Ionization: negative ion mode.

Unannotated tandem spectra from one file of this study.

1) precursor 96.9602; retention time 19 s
Masse 96.9603 Int. 100
Masse 78.9591 Int. 54

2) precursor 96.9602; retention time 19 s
Masse 96.9602 Int. 100
Masse 78.9590 Int. 56

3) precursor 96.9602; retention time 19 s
Masse 96.9603 Int. 100
Masse 78.9591 Int. 73

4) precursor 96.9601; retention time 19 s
Masse 96.9603 Int. 100
Masse 79.9574 Int. 1
Masse 78.9592 Int. 60

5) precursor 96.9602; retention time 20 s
Masse 96.9602 Int. 100

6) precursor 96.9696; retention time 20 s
Masse 96.9696 Int. 100
Masse 94.9251 Int. 5
Masse 92.9280 Int. 7
Masse 89.0244 Int. 2
Masse 88.9880 Int. 1
Masse 80.0016 Int. 3

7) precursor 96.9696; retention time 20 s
Masse 96.9696 Int. 100
Masse 78.9591 Int. 66

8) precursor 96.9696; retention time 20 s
Masse 96.9696 Int. 100
Masse 78.9591 Int. 60

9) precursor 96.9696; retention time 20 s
Masse 96.9696 Int. 57
Masse 78.9591 Int. 100

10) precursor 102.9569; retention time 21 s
Masse 102.9567 Int. 100
Masse 44.9982 Int. 18

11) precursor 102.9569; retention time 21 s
Masse 102.9569 Int. 100

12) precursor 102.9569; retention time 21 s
Masse 102.9568 Int. 100
Masse 44.9982 Int. 21

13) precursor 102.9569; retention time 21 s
Masse 102.9569 Int. 73
Masse 44.9982 Int. 100

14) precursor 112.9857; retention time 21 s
Masse 112.9861 Int. 15
Masse 44.9983 Int. 100
Masse 41.9986 Int. 11

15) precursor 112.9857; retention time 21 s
Masse 44.9982 Int. 100
Masse 41.9986 Int. 21

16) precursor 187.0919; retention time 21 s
Masse 187.0919 Int. 100
Masse 135.0299 Int. 2
Masse 133.0336 Int. 2
Masse 132.0303 Int. 35
Masse 128.0354 Int. 3

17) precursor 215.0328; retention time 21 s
Masse 215.0329 Int. 100
Masse 202.0788 Int. 42

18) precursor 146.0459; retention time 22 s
Masse 146.0459 Int. 100

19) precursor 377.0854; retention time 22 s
Masse 377.0857 Int. 100
Masse 341.1086 Int. 3
Masse 202.0788 Int. 3

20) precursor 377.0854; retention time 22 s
Masse 377.0855 Int. 100
Masse 202.0788 Int. 20

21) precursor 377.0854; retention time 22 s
Masse 377.0860 Int. 79
Masse 202.0788 Int. 100

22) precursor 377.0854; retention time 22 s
Masse 377.0854 Int. 100
Masse 341.1089 Int. 4
Masse 203.0815 Int. 1
Masse 202.0788 Int. 10

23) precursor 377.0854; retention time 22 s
Masse 377.0857 Int. 100
Masse 341.1066 Int. 4
Masse 203.0829 Int. 4
Masse 202.0788 Int. 25

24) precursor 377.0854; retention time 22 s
Masse 377.0856 Int. 100
Masse 202.0788 Int. 19

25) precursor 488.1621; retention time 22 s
Masse 488.1620 Int. 100

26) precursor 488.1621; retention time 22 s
Masse 202.0788 Int. 8
Masse 146.0458 Int. 100
Masse 128.0353 Int. 8
Masse 102.0560 Int. 6

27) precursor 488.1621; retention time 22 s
Masse 146.0459 Int. 100

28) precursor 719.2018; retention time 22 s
Masse 719.2020 Int. 100

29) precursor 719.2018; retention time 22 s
Masse 377.0852 Int. 100
Masse 202.0788 Int. 11

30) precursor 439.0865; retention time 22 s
Masse 439.0865 Int. 100

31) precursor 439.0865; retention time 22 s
Masse 439.0854 Int. 35
Masse 202.0788 Int. 7
Masse 96.9696 Int. 100
Masse 96.9603 Int. 26
Masse 78.9591 Int. 7

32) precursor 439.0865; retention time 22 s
Masse 439.0853 Int. 39
Masse 203.0820 Int. 2
Masse 202.0788 Int. 15
Masse 96.9696 Int. 100
Masse 96.9603 Int. 59
Masse 78.9590 Int. 8

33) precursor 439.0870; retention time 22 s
Masse 439.0856 Int. 34
Masse 202.0788 Int. 6
Masse 96.9697 Int. 100
Masse 96.9603 Int. 31
Masse 78.9590 Int. 7

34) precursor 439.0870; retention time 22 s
Masse 439.0854 Int. 37
Masse 202.0788 Int. 11
Masse 96.9697 Int. 100
Masse 96.9603 Int. 57
Masse 78.9591 Int. 7

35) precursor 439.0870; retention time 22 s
Masse 439.0848 Int. 36
Masse 202.0788 Int. 12
Masse 96.9696 Int. 100
Masse 96.9602 Int. 71
Masse 78.9591 Int. 7

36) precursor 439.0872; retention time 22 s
Masse 202.0788 Int. 7
Masse 96.9697 Int. 100
Masse 96.9604 Int. 27
Masse 78.9591 Int. 32

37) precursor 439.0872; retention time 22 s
Masse 202.0788 Int. 11
Masse 96.9698 Int. 100
Masse 96.9604 Int. 58
Masse 78.9591 Int. 30

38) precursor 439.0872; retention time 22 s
Masse 202.0788 Int. 15
Masse 96.9697 Int. 100
Masse 96.9603 Int. 68
Masse 78.9590 Int. 30

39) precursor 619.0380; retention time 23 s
Masse 619.0381 Int. 100

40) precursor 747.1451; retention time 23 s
Masse 192.0231 Int. 7
Masse 191.0199 Int. 100
Masse 173.0092 Int. 4

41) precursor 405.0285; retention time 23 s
Masse 405.0286 Int. 100
Masse 392.0361 Int. 5
Masse 391.0323 Int. 32
Masse 390.0359 Int. 10

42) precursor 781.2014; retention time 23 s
Masse 439.0850 Int. 100
Masse 202.0788 Int. 9
Masse 96.9696 Int. 58
Masse 96.9603 Int. 9

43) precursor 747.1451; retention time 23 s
Masse 405.0264 Int. 100
Masse 202.0788 Int. 34
Masse 191.0196 Int. 70
Masse 111.0088 Int. 27

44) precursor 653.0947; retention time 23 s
Masse 653.0948 Int. 57
Masse 133.0143 Int. 79
Masse 130.0227 Int. 6
Masse 129.0194 Int. 100

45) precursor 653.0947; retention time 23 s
Masse 310.9786 Int. 88
Masse 202.0788 Int. 10
Masse 191.0198 Int. 100
Masse 111.0089 Int. 24

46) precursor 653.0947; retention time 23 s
Masse 310.9779 Int. 75
Masse 191.0196 Int. 100
Masse 111.0088 Int. 26

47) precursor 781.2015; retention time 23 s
Masse 439.0854 Int. 41
Masse 202.0788 Int. 13
Masse 96.9696 Int. 100
Masse 96.9603 Int. 17

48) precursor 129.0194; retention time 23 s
Masse 129.0194 Int. 16
Masse 85.0295 Int. 100

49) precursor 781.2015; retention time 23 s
Masse 440.0875 Int. 2
Masse 439.0851 Int. 100
Masse 202.0788 Int. 8
Masse 96.9696 Int. 59
Masse 96.9603 Int. 8

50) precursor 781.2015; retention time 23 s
Masse 439.0850 Int. 100
Masse 96.9697 Int. 60

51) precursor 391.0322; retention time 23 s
Masse 391.0331 Int. 100
Masse 217.0162 Int. 15
Masse 202.0788 Int. 10
Masse 191.0199 Int. 2
Masse 111.0089 Int. 32

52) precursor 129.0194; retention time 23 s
Masse 129.0194 Int. 38
Masse 85.0295 Int. 100

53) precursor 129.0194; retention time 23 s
Masse 129.0195 Int. 36
Masse 85.0296 Int. 100

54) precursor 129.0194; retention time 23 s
Masse 129.0195 Int. 40
Masse 85.0295 Int. 100

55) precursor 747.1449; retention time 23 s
Masse 405.0270 Int. 45
Masse 202.0788 Int. 61
Masse 191.0197 Int. 84
Masse 111.0088 Int. 100
Masse 87.0087 Int. 36

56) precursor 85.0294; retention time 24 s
Masse 85.0294 Int. 100

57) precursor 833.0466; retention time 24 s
Masse 833.0461 Int. 100

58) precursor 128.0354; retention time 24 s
Masse 128.0355 Int. 100
Masse 85.0295 Int. 22

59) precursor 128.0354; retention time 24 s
Masse 128.0354 Int. 100
Masse 85.0294 Int. 18

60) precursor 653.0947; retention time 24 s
Masse 310.9788 Int. 87
Masse 202.0788 Int. 10
Masse 191.0200 Int. 100
Masse 111.0089 Int. 24
